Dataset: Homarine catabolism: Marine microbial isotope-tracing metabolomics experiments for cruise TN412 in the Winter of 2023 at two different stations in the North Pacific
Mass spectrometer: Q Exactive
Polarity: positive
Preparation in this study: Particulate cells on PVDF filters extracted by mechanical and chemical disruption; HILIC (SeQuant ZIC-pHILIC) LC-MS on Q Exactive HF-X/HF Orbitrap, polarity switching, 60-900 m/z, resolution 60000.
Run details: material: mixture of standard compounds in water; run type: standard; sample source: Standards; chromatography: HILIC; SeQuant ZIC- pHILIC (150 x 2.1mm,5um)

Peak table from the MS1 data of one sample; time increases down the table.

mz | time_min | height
315.301 | 8.42 | 3.3e4
154.086 | 8.42 | 3.0e4
64.017 | 8.43 | 4.7e4
172.110 | 8.43 | 2.8e4
112.200 | 8.43 | 2.4e4
250.051 | 8.45 | 1.7e5
113.046 | 8.45 | 8.1e4
279.159 | 8.45 | 3.9e4
310.310 | 8.45 | 3.4e4
96.958 | 8.45 | 2.5e4
109.102 | 8.46 | 3.6e4
105.070 | 8.48 | 1.6e5
105.074 | 8.48 | 1.4e5
95.050 | 8.48 | 7.0e4
282.030 | 8.48 | 2.6e4
226.180 | 8.49 | 3.5e4
130.086 | 8.49 | 3.4e4
127.074 | 8.51 | 8.1e4
175.071 | 8.51 | 3.8e4
186.944 | 8.53 | 1.2e5
234.185 | 8.53 | 4.9e4
223.097 | 8.53 | 4.8e4
162.929 | 8.53 | 3.9e4
168.946 | 8.53 | 3.4e4
234.918 | 8.53 | 3.0e4
138.066 | 8.53 | 2.7e4
148.039 | 8.53 | 2.7e4
112.025 | 8.53 | 2.6e4
166.975 | 8.54 | 4.2e4
112.062 | 8.56 | 3.5e4
227.212 | 8.56 | 2.5e4
212.033 | 8.57 | 7.1e4
340.029 | 8.57 | 3.4e4
256.059 | 8.57 | 3.4e4
206.025 | 8.57 | 2.6e4
102.022 | 8.57 | 2.5e4
140.107 | 8.59 | 4.0e4
144.927 | 8.59 | 3.4e4
324.077 | 8.60 | 7.1e4
130.050 | 8.60 | 5.2e4
202.922 | 8.60 | 2.6e4
127.112 | 8.60 | 2.6e4
226.936 | 8.62 | 4.1e4
390.174 | 8.62 | 3.0e4
171.138 | 8.63 | 2.6e4
189.087 | 8.65 | 9.6e4
115.095 | 8.65 | 2.8e4
357.099 | 8.65 | 2.6e4
165.071 | 8.66 | 3.7e4
304.248 | 8.66 | 2.7e4
89.108 | 8.66 | 2.5e4
154.086 | 8.68 | 2.7e4
112.421 | 8.70 | 3.1e4
82.066 | 8.71 | 3.8e4
355.136 | 8.73 | 9.3e4
70.066 | 8.73 | 7.6e4
274.274 | 8.73 | 5.2e4
340.348 | 8.73 | 3.0e4
152.047 | 8.74 | 4.2e4
95.019 | 8.74 | 3.2e4
166.098 | 8.78 | 2.5e5
113.071 | 8.78 | 2.5e5
165.114 | 8.78 | 2.4e5
109.076 | 8.78 | 2.2e5
111.056 | 8.78 | 2.1e5
105.070 | 8.78 | 1.9e5
123.056 | 8.78 | 1.9e5
85.077 | 8.78 | 1.8e5
108.056 | 8.78 | 1.7e5
117.066 | 8.78 | 1.7e5
153.077 | 8.78 | 1.6e5
128.082 | 8.78 | 1.5e5
135.067 | 8.78 | 1.4e5
96.056 | 8.78 | 1.3e5
87.092 | 8.78 | 1.3e5
127.087 | 8.78 | 1.2e5
236.114 | 8.78 | 9.9e4
106.087 | 8.78 | 9.7e4
195.123 | 8.78 | 9.4e4
127.073 | 8.78 | 9.3e4
120.056 | 8.78 | 8.1e4
111.067 | 8.78 | 6.6e4
215.088 | 8.78 | 3.7e4
114.128 | 8.78 | 3.6e4
200.122 | 8.78 | 2.9e4
141.091 | 8.78 | 2.7e4
126.055 | 8.79 | 1.6e5
288.057 | 8.79 | 1.2e5
267.155 | 8.79 | 1.1e5
494.074 | 8.79 | 1.1e5
84.045 | 8.79 | 6.9e4
539.132 | 8.79 | 4.5e4
348.116 | 8.79 | 4.2e4
109.029 | 8.79 | 4.0e4
102.034 | 8.79 | 3.8e4
69.045 | 8.79 | 3.6e4
184.046 | 8.79 | 2.9e4
98.985 | 8.79 | 2.9e4
283.150 | 8.79 | 2.8e4
153.139 | 8.79 | 2.8e4
477.163 | 8.81 | 2.4e5
113.048 | 8.81 | 2.4e5
455.182 | 8.81 | 2.0e5
282.049 | 8.81 | 1.9e5
94.041 | 8.81 | 1.1e5
245.090 | 8.81 | 9.1e4
213.094 | 8.81 | 8.6e4
88.113 | 8.81 | 7.6e4
325.161 | 8.81 | 5.7e4
346.047 | 8.81 | 4.8e4
307.089 | 8.81 | 4.5e4
127.039 | 8.81 | 4.0e4
196.081 | 8.81 | 3.7e4
168.066 | 8.82 | 1.9e5
105.074 | 8.82 | 1.4e5
302.146 | 8.82 | 1.3e5
355.369 | 8.82 | 2.4e4
139.058 | 8.84 | 1.4e5
465.185 | 8.84 | 7.9e4
347.081 | 8.85 | 3.5e4
145.069 | 8.85 | 3.2e4
116.002 | 8.85 | 2.5e4
105.070 | 8.87 | 1.2e5
478.166 | 8.87 | 5.2e4
256.166 | 8.87 | 4.6e4
306.055 | 8.87 | 4.2e4
268.079 | 8.87 | 3.1e4
113.110 | 8.88 | 1.3e5
127.073 | 8.90 | 1.0e5
340.029 | 8.90 | 2.8e4
112.200 | 8.90 | 2.5e4
123.007 | 8.91 | 3.2e4
139.123 | 8.91 | 3.1e4
91.051 | 8.91 | 2.9e4
417.124 | 8.93 | 1.9e5
124.004 | 8.93 | 3.1e4
101.108 | 8.93 | 3.0e4
187.144 | 8.93 | 2.9e4
166.975 | 8.93 | 2.7e4
112.175 | 8.98 | 4.3e4
154.086 | 8.98 | 2.9e4
245.150 | 8.98 | 2.7e4
111.805 | 8.99 | 3.2e4
277.088 | 8.99 | 3.1e4
192.011 | 8.99 | 3.1e4
90.526 | 8.99 | 2.6e4
158.154 | 9.01 | 4.6e4
109.102 | 9.01 | 3.4e4
343.296 | 9.01 | 3.1e4
135.030 | 9.02 | 2.4e5
197.115 | 9.02 | 1.9e5
213.110 | 9.02 | 9.5e4
175.036 | 9.02 | 9.1e4
196.021 | 9.02 | 5.3e4
256.079 | 9.02 | 5.3e4
97.089 | 9.02 | 4.3e4
354.099 | 9.02 | 4.1e4
318.112 | 9.02 | 3.4e4
487.163 | 9.02 | 3.3e4
199.181 | 9.02 | 2.7e4
627.187 | 9.04 | 4.3e4
112.062 | 9.04 | 3.3e4
155.982 | 9.04 | 3.3e4
226.054 | 9.04 | 3.2e4
102.022 | 9.04 | 2.7e4
118.123 | 9.04 | 2.6e4
110.035 | 9.05 | 1.0e5
170.027 | 9.05 | 2.8e4
67.042 | 9.05 | 2.6e4
124.004 | 9.05 | 2.5e4
113.110 | 9.07 | 1.3e5
303.106 | 9.07 | 1.2e5
153.041 | 9.07 | 8.3e4
96.958 | 9.07 | 2.7e4
215.065 | 9.08 | 1.1e5
385.127 | 9.08 | 9.1e4
524.157 | 9.08 | 5.4e4
154.057 | 9.08 | 2.7e4
184.002 | 9.10 | 2.1e5
351.126 | 9.10 | 1.1e5
279.068 | 9.10 | 9.7e4
95.050 | 9.10 | 9.1e4
141.037 | 9.10 | 4.9e4
301.050 | 9.10 | 4.9e4
181.064 | 9.10 | 3.9e4
307.964 | 9.10 | 3.8e4
148.097 | 9.10 | 2.7e4
512.139 | 9.11 | 8.2e4
185.096 | 9.11 | 8.1e4
241.992 | 9.11 | 6.2e4
383.110 | 9.11 | 5.1e4
339.264 | 9.11 | 4.8e4
323.032 | 9.11 | 4.0e4
390.018 | 9.11 | 3.4e4
164.015 | 9.11 | 2.5e4
195.088 | 9.13 | 2.4e5
87.056 | 9.13 | 2.4e5
233.114 | 9.13 | 2.4e5
105.070 | 9.13 | 2.2e5
129.066 | 9.13 | 2.2e5
